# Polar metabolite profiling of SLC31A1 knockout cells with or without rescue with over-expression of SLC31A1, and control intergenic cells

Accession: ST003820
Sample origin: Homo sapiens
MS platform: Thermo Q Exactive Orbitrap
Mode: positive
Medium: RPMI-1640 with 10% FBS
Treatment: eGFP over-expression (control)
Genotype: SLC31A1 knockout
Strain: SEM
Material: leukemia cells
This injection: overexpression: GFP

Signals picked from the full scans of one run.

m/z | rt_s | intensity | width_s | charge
217.191 | 624 | 1.9e5 | 49 | -
222.051 | 626 | 5.8e5 | 11 | -
260.053 | 626 | 4.5e5 | 13 | -
276.191 | 626 | 4.1e5 | 11 | -
262.151 | 626 | 3.2e5 | 16 | -
305.146 | 626 | 2.9e5 | 11 | -
347.229 | 626 | 1.8e5 | 10 | -
171.040 | 629 | 9.0e5 | 13 | -
255.065 | 629 | 3.9e5 | 11 | -
255.009 | 629 | 3.2e5 | 13 | -
174.998 | 629 | 1.8e5 | 14 | -
191.066 | 631 | 1.6e6 | 19 | -
276.119 | 631 | 8.7e5 | 19 | -
230.066 | 631 | 3.7e5 | 29 | -
213.048 | 631 | 3.3e5 | 14 | -
492.008 | 631 | 2.4e5 | 16 | -
274.975 | 631 | 2.1e5 | 16 | -
124.041 | 631 | 1.7e5 | 26 | -
278.087 | 632 | 1.6e6 | 16 | 1
235.092 | 632 | 7.1e5 | 22 | -
172.116 | 632 | 4.5e5 | 249 | -
347.167 | 632 | 3.5e5 | 14 | -
276.071 | 632 | 3.2e5 | 30 | -
300.069 | 632 | 2.4e5 | 19 | -
868.137 | 632 | 1.8e5 | 13 | -
224.076 | 634 | 1.9e6 | 35 | 1
242.066 | 634 | 1.3e6 | 18 | 1
349.054 | 634 | 1.2e6 | 13 | 1
277.139 | 634 | 9.4e5 | 11 | -
206.066 | 634 | 7.7e5 | 14 | -
210.061 | 634 | 6.6e5 | 13 | -
137.046 | 634 | 6.2e5 | 16 | -
187.144 | 634 | 4.6e5 | 450 | -
192.087 | 634 | 4.4e5 | 29 | -
277.103 | 634 | 3.6e5 | 16 | -
192.050 | 634 | 3.5e5 | 14 | -
214.071 | 634 | 3.1e5 | 22 | -
173.056 | 634 | 2.8e5 | 18 | -
101.071 | 634 | 2.8e5 | 57 | -
234.097 | 634 | 2.3e5 | 24 | -
218.066 | 634 | 2.1e5 | 49 | -
262.129 | 634 | 2.1e5 | 19 | -
241.031 | 634 | 2.0e5 | 11 | -
204.134 | 634 | 2.0e5 | 13 | -
306.082 | 634 | 1.8e5 | 16 | -
97.076 | 634 | 1.8e5 | 260 | -
144.982 | 636 | 2.6e6 | 107 | 1
260.076 | 636 | 1.2e6 | 16 | 1
112.039 | 636 | 8.1e5 | 21 | -
176.092 | 636 | 7.9e5 | 14 | -
231.011 | 636 | 6.7e5 | 11 | -
226.180 | 636 | 6.0e5 | 422 | -
209.003 | 636 | 5.3e5 | 16 | -
142.050 | 636 | 5.1e5 | 96 | -
86.060 | 636 | 4.9e5 | 183 | -
211.071 | 636 | 2.6e5 | 16 | -
371.036 | 636 | 2.6e5 | 11 | -
224.055 | 636 | 2.5e5 | 14 | -
188.055 | 636 | 2.5e5 | 13 | -
78.055 | 636 | 2.4e5 | 53 | -
245.077 | 636 | 2.2e5 | 27 | -
318.202 | 636 | 2.0e5 | 18 | -
105.074 | 636 | 2.0e5 | 175 | -
186.040 | 636 | 1.9e5 | 57 | -
284.098 | 637 | 1.2e6 | 13 | 1
249.045 | 637 | 9.3e5 | 11 | -
164.008 | 637 | 7.1e5 | 11 | -
232.140 | 637 | 6.9e5 | 14 | -
187.071 | 637 | 6.7e5 | 13 | -
219.134 | 637 | 3.8e5 | 26 | -
140.045 | 637 | 3.1e5 | 16 | -
232.045 | 637 | 2.9e5 | 13 | -
264.071 | 637 | 2.7e5 | 32 | -
394.012 | 637 | 2.6e5 | 10 | -
114.055 | 637 | 2.5e5 | 73 | -
293.098 | 637 | 2.1e5 | 40 | -
294.082 | 637 | 1.9e5 | 42 | -
156.029 | 637 | 1.9e5 | 27 | -
262.103 | 639 | 8.9e5 | 18 | -
171.149 | 639 | 4.6e5 | 94 | -
220.004 | 639 | 3.5e5 | 11 | -
164.055 | 639 | 3.1e5 | 24 | -
252.993 | 639 | 2.6e5 | 14 | -
186.160 | 639 | 2.5e5 | 88 | -
268.103 | 639 | 2.4e5 | 26 | -
283.045 | 639 | 2.3e5 | 8 | -
111.066 | 639 | 1.7e5 | 27 | -
221.077 | 640 | 1.5e6 | 13 | -
110.071 | 640 | 5.6e5 | 59 | -
166.097 | 640 | 3.3e5 | 247 | -
243.207 | 640 | 2.6e5 | 261 | -
204.050 | 642 | 5.7e5 | 16 | -
314.075 | 642 | 4.1e5 | 14 | -
905.827 | 642 | 2.0e5 | 14 | -
203.066 | 642 | 1.8e5 | 26 | -
338.076 | 645 | 8.6e5 | 16 | -
501.030 | 645 | 7.5e5 | 21 | 1
504.966 | 645 | 2.0e5 | 8 | -
200.092 | 645 | 2.0e5 | 11 | -
228.196 | 647 | 2.1e6 | 449 | -
190.107 | 647 | 1.6e6 | 236 | -
132.077 | 647 | 1.4e6 | 6 | -
823.930 | 647 | 1.2e6 | 29 | -
206.055 | 647 | 9.9e5 | 6 | -
830.592 | 647 | 9.5e5 | 19 | -
218.125 | 647 | 8.9e5 | 13 | -
184.065 | 647 | 8.8e5 | 8 | -
76.076 | 647 | 8.2e5 | 22 | -
111.055 | 647 | 7.1e5 | 49 | -
170.058 | 647 | 6.9e5 | 21 | -
129.066 | 647 | 6.9e5 | 21 | -
219.097 | 647 | 6.3e5 | 6 | -
125.000 | 647 | 5.7e5 | 18 | -
274.103 | 647 | 4.8e5 | 8 | -
189.087 | 647 | 4.6e5 | 8 | -
159.076 | 647 | 4.6e5 | 10 | -
141.066 | 647 | 4.4e5 | 42 | -
431.384 | 647 | 4.4e5 | 48 | -
184.062 | 647 | 4.2e5 | 11 | -
213.087 | 647 | 4.1e5 | 8 | -
128.034 | 647 | 4.0e5 | 56 | -
217.082 | 647 | 4.0e5 | 6 | -
906.099 | 647 | 3.9e5 | 6 | -
232.081 | 647 | 3.8e5 | 29 | -
987.913 | 647 | 3.6e5 | 11 | -
207.124 | 647 | 3.4e5 | 109 | -
143.081 | 647 | 3.2e5 | 19 | -
143.045 | 647 | 3.1e5 | 10 | -
142.948 | 647 | 3.0e5 | 13 | -
415.009 | 647 | 3.0e5 | 85 | -
154.097 | 647 | 2.9e5 | 40 | -
167.081 | 647 | 2.8e5 | 41 | -
263.087 | 647 | 2.7e5 | 14 | -
156.102 | 647 | 2.7e5 | 446 | -
127.050 | 647 | 2.7e5 | 43 | -
117.102 | 647 | 2.5e5 | 51 | -
240.142 | 647 | 2.5e5 | 244 | -
237.196 | 647 | 2.5e5 | 451 | -
275.087 | 647 | 2.4e5 | 19 | -
89.034 | 647 | 2.3e5 | 53 | -
169.097 | 647 | 2.1e5 | 35 | -
215.066 | 647 | 2.1e5 | 43 | -
210.087 | 647 | 2.1e5 | 157 | -
157.061 | 647 | 2.0e5 | 34 | -
227.066 | 647 | 2.0e5 | 18 | -
125.082 | 647 | 1.8e5 | 54 | -
203.007 | 648 | 2.6e5 | 11 | -
243.026 | 648 | 2.4e5 | 11 | -
336.023 | 648 | 2.2e5 | 21 | -
335.074 | 650 | 2.2e6 | 11 | 1
823.261 | 650 | 4.7e5 | 32 | -
228.050 | 650 | 3.8e5 | 13 | -
357.055 | 650 | 3.8e5 | 11 | -
830.341 | 650 | 3.6e5 | 46 | 2
475.095 | 650 | 2.4e5 | 18 | -
261.072 | 650 | 2.3e5 | 27 | -
386.096 | 650 | 2.0e5 | 16 | -
171.040 | 652 | 1.4e6 | 11 | -
260.197 | 652 | 9.8e5 | 19 | 1
248.087 | 652 | 9.8e5 | 11 | -
766.777 | 652 | 6.9e5 | 13 | -
618.575 | 652 | 5.1e5 | 30 | -
234.061 | 652 | 2.7e5 | 19 | -
181.061 | 652 | 1.9e5 | 80 | -
223.075 | 653 | 2.3e6 | 11 | -
290.146 | 653 | 5.5e5 | 13 | -
231.061 | 653 | 4.6e5 | 14 | -
831.009 | 653 | 2.6e5 | 14 | -
261.121 | 653 | 2.6e5 | 18 | -
988.514 | 653 | 2.5e5 | 37 | -
246.061 | 653 | 1.9e5 | 16 | -
203.052 | 655 | 9.1e5 | 8 | -
184.065 | 655 | 5.5e5 | 24 | -
712.008 | 655 | 4.8e5 | 37 | -
391.102 | 655 | 4.5e5 | 10 | -
272.087 | 655 | 3.8e5 | 11 | -
386.146 | 655 | 2.7e5 | 10 | -
262.139 | 655 | 2.6e5 | 10 | -
244.079 | 655 | 2.4e5 | 8 | -
212.086 | 655 | 1.9e5 | 30 | -
766.931 | 656 | 6.1e5 | 22 | -
389.130 | 656 | 5.8e5 | 11 | -
360.140 | 656 | 4.5e5 | 13 | -
304.161 | 656 | 3.9e5 | 11 | -
725.926 | 656 | 2.6e5 | 11 | -
198.097 | 656 | 2.0e5 | 16 | -
308.090 | 656 | 1.9e5 | 14 | -
649.931 | 656 | 1.9e5 | 19 | -
238.056 | 658 | 8.8e5 | 13 | -
205.155 | 658 | 8.1e5 | 13 | -
830.508 | 658 | 7.2e5 | 21 | -
767.087 | 658 | 4.9e5 | 11 | -
712.151 | 658 | 4.8e5 | 19 | -
906.009 | 658 | 3.2e5 | 22 | -
746.099 | 658 | 2.7e5 | 13 | -
906.282 | 658 | 2.4e5 | 24 | -
310.113 | 658 | 2.2e5 | 16 | -
187.035 | 658 | 1.9e5 | 6 | -
252.071 | 658 | 1.8e5 | 38 | -
710.036 | 660 | 2.5e6 | 10 | 1
